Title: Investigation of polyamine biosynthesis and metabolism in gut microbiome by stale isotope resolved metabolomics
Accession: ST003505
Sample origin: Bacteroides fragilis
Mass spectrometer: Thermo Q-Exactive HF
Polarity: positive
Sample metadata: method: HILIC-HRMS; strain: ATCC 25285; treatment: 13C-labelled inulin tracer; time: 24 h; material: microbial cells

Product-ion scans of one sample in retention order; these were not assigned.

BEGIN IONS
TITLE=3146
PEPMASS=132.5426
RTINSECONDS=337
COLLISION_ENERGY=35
86.0971 999
87.1005 51
END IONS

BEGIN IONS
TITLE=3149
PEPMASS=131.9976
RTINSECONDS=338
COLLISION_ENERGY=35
86.0971 999
87.1005 27
END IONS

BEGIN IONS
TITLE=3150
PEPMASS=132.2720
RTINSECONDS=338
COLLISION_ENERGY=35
86.0971 999
87.1004 49
END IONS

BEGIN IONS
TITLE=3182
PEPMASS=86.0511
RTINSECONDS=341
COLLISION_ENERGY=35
69.0706 999
53.0030 627
55.9821 231
END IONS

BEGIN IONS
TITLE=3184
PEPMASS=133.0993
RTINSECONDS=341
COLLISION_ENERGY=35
86.0971 999
87.1004 228
55.9563 53
63.8962 42
64.9213 39
END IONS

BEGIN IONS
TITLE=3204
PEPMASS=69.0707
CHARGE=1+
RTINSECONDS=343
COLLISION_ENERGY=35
61.2153 999
67.3110 885
58.9759 860
62.9364 809
58.7770 795
50.7571 753
END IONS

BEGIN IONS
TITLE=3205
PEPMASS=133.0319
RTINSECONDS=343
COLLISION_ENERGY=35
86.0971 999
87.1003 106
72.0849 24
69.0418 24
82.0047 20
END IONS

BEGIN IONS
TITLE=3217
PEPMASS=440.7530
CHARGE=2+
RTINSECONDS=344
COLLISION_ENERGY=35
70.0659 999
127.0869 885
132.1022 791
155.0817 604
86.0971 528
362.7089 369
72.0815 347
556.3204 319
286.1405 267
627.3581 233
141.1025 160
363.2103 159
104.0711 155
226.1189 139
312.1665 138
169.0971 117
428.2617 111
86.0606 110
173.0921 109
215.1393 108
110.0717 107
557.3221 105
255.1454 98
628.3621 98
329.1933 96
499.2994 93
116.0710 93
171.0766 93
156.0773 78
268.1293 75
325.1509 70
297.1566 63
128.0902 61
175.1189 55
326.1841 54
724.4041 53
END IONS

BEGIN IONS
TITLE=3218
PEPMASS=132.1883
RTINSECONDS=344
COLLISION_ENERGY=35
86.0971 999
87.1005 41
69.0707 20
END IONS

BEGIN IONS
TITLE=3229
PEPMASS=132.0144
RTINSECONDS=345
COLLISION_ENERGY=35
86.0971 999
69.0707 34
END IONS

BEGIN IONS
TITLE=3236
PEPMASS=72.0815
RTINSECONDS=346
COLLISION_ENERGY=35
55.0551 999
72.0816 709
57.0581 305
56.0503 90
53.0394 51
56.0585 31
66.0508 29
68.9569 29
68.9654 27
65.8546 26
51.2612 26
61.1142 24
53.9988 24
69.0313 23
51.8631 22
END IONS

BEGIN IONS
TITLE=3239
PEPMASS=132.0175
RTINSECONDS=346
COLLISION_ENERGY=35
86.0971 999
69.0707 35
END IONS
